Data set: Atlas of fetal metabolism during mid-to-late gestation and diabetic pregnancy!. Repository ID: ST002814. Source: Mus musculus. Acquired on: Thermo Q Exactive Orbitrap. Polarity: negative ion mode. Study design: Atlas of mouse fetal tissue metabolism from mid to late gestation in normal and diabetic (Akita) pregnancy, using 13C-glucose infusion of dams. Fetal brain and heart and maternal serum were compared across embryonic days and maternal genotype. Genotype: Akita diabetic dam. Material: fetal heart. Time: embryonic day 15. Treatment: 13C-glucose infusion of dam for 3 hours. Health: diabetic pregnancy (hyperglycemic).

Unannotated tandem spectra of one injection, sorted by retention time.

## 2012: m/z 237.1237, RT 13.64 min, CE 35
237.1237	100
218.9097	6
193.1332	16
170.8491	3
166.0531	34
145.8423	3
134.9211	3
78.9577	7
67.9083	3
64.9750	3
61.9869	3
59.0124	7

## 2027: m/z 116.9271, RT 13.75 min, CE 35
116.9271	100
99.9243	17
90.9701	2
74.9926	2
73.0280	8
72.9682	8
60.9917	19

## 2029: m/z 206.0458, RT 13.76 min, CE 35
166.0531	100
79.9559	6

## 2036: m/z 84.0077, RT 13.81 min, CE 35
80.8600	100
58.1106	92
55.2438	88
50.4485	79

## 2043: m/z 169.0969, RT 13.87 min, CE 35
169.0969	100
150.9367	12
141.0683	7
125.0951	9
122.0326	7
106.0352	7
94.9914	9
71.0123	6

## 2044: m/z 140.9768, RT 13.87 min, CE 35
74.9923	100
56.9942	4

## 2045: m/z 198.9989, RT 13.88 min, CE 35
180.9419	3
176.9407	5
154.9587	7
146.9862	14
128.9954	100
78.9575	4
68.9943	27
58.9924	22

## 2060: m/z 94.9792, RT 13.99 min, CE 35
94.9791	99
76.9686	100

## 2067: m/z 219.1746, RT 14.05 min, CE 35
219.1745	100
78.9576	1

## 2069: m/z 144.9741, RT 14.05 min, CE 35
106.8707	5
101.0592	15
100.9838	16
99.0801	6
83.0487	14
60.9916	18
56.9944	100
52.9654	6

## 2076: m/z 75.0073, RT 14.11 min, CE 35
75.0073	100
72.9917	4
67.0246	2
62.8186	2
56.6736	2
53.1242	2

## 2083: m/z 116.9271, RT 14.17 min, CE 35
116.9271	100
99.9243	18
90.9699	2
74.9923	2
73.0280	9
72.9683	8
60.9917	21
59.0124	1

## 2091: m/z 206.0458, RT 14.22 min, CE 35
166.0530	100
79.9559	5

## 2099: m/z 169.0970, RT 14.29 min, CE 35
169.0971	100
163.9855	7
150.9374	11
125.0960	11
94.9919	7
71.0124	8

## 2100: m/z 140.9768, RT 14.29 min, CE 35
74.9923	100
56.9944	5

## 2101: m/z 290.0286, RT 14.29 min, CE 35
218.9496	8
166.0530	100
83.8977	7
78.9575	11
74.9921	8
55.0751	6

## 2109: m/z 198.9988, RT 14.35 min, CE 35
154.9585	10
146.9862	13
128.9954	100
78.9575	4
68.9943	25
58.9924	22

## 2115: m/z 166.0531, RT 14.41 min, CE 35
166.0530	100
80.9637	3
79.9559	33

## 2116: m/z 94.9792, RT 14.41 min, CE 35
94.9792	100
76.9686	95

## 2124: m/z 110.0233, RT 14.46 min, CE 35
101.5323	93
84.6657	84
84.4772	86
66.0702	87
63.8736	100
57.8321	100
56.5567	80
53.9999	72

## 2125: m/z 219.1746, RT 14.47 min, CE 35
219.1745	100
78.9576	1

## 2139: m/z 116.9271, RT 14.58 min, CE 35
116.9271	100
100.0798	1
99.9242	18
90.9701	3
74.9923	4
73.0280	13
72.9683	13
71.0485	1
60.9917	30
51.0140	1

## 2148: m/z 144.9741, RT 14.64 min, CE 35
101.0594	14
100.9841	18
99.0415	4
83.0488	12
72.9316	4
60.9916	14
56.9944	100

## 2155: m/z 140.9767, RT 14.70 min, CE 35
74.9923	100
56.9944	7

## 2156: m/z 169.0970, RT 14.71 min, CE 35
169.0972	100
150.9364	7
125.0960	10
118.1215	6
94.9918	6
71.0125	6

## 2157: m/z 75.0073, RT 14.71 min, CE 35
75.0073	100
72.9918	9
72.6495	2
64.5188	2
64.0642	2
59.2084	2
58.0817	2
57.4391	2
54.8323	2
53.6144	2

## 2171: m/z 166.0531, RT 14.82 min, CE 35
166.0529	100
80.9637	3
79.9558	34

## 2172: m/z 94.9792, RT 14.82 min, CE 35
94.9791	100
76.9685	99

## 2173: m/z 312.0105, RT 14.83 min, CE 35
268.7900	4
166.0530	100
138.8954	3
79.9557	5

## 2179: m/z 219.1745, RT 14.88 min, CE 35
219.2605	1
219.2195	1
219.1745	100
219.0803	1

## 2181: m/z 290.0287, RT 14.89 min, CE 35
197.1488	7
193.9736	6
191.0622	6
166.0530	100
110.0524	6
78.9576	7

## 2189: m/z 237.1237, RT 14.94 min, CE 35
237.1239	100
218.9077	5
193.1334	17
166.0528	36
90.8913	3
78.9574	4
70.9296	3
61.0280	6
59.0123	10
52.9949	3

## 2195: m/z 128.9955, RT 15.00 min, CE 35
128.9955	100
85.0280	3
68.9943	63
58.9924	72

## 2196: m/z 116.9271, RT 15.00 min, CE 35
116.9271	100
99.9243	18
98.8615	1
90.9699	3
74.9923	2
73.0281	11
72.9682	15
60.9917	38

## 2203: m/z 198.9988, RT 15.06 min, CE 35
154.9580	7
146.9862	13
128.9954	100
78.9575	5
68.9943	28
58.9925	22

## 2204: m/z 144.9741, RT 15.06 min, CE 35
101.0593	8
100.9840	15
83.0488	6
60.9917	13
56.9944	100

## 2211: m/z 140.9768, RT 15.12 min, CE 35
122.9660	4
74.9923	100
60.9916	5
56.9943	10

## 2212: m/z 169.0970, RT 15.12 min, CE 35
169.0968	100
125.0956	7
51.9424	4

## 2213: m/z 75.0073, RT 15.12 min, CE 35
75.0073	100
72.9916	5
65.5015	2
64.4561	2
64.1437	3
54.4865	2
52.9801	2

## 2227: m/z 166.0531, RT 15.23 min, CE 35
166.0530	100
80.9637	3
79.9558	35

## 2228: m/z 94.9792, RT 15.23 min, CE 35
94.9792	100
76.9686	97

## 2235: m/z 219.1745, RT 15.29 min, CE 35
219.2554	1
219.1744	100
219.0813	1

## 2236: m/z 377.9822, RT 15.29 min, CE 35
306.8973	3
166.0530	100
79.9557	6

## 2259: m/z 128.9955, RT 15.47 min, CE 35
128.9954	100
85.0279	9
68.9943	79
58.9924	89
57.0329	3

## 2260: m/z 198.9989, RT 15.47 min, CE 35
154.9592	3
146.9861	16
128.9954	100
68.9943	28
58.9925	18

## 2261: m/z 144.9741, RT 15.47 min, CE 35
100.9841	18
99.0411	4
60.9916	11
56.9944	100

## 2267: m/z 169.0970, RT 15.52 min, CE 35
169.0969	100
125.0953	10
90.1117	7
71.0122	8
55.9119	5

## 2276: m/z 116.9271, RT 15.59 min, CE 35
116.9271	100
99.9242	14
99.0075	3
90.9702	2
85.1152	2
73.0280	16
72.9683	23
60.9917	49

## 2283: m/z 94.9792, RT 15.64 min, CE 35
94.9791	100
76.9685	99

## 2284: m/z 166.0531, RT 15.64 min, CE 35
166.0529	100
80.9637	3
79.9558	32

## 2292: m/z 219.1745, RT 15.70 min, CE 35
219.2554	1
219.1745	100
219.1365	1
219.1319	1
219.0813	1

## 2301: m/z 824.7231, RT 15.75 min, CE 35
673.2736	30
639.9447	28
612.7908	100
506.8296	36
418.2660	29
320.1886	25
307.1032	27
166.0528	25

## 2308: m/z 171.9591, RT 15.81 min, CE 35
142.1201	37
80.0307	41
65.9946	100

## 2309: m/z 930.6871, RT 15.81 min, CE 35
718.7559	100
612.7961	47
473.9127	29
131.8765	34
79.0975	24

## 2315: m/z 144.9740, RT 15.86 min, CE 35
100.9841	19
60.9917	14
56.9944	100

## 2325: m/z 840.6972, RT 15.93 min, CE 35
752.5259	82
651.5840	100
612.7930	94
481.9132	80
363.0703	73
301.0592	69
241.8120	90
231.1284	73
163.0951	66
110.9895	60
87.0280	63
61.0873	62

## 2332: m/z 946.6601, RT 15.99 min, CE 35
813.4084	89
721.3246	76
612.7861	80
459.6885	100
317.7260	80
302.2815	76
166.1201	72
159.1492	71

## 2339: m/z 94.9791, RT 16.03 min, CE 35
94.9791	100
76.9686	93

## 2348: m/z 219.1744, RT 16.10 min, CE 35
219.2647	1
219.2202	1
219.1745	100
219.0968	1

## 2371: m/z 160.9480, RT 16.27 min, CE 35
116.9581	13
72.9683	66
60.9917	100
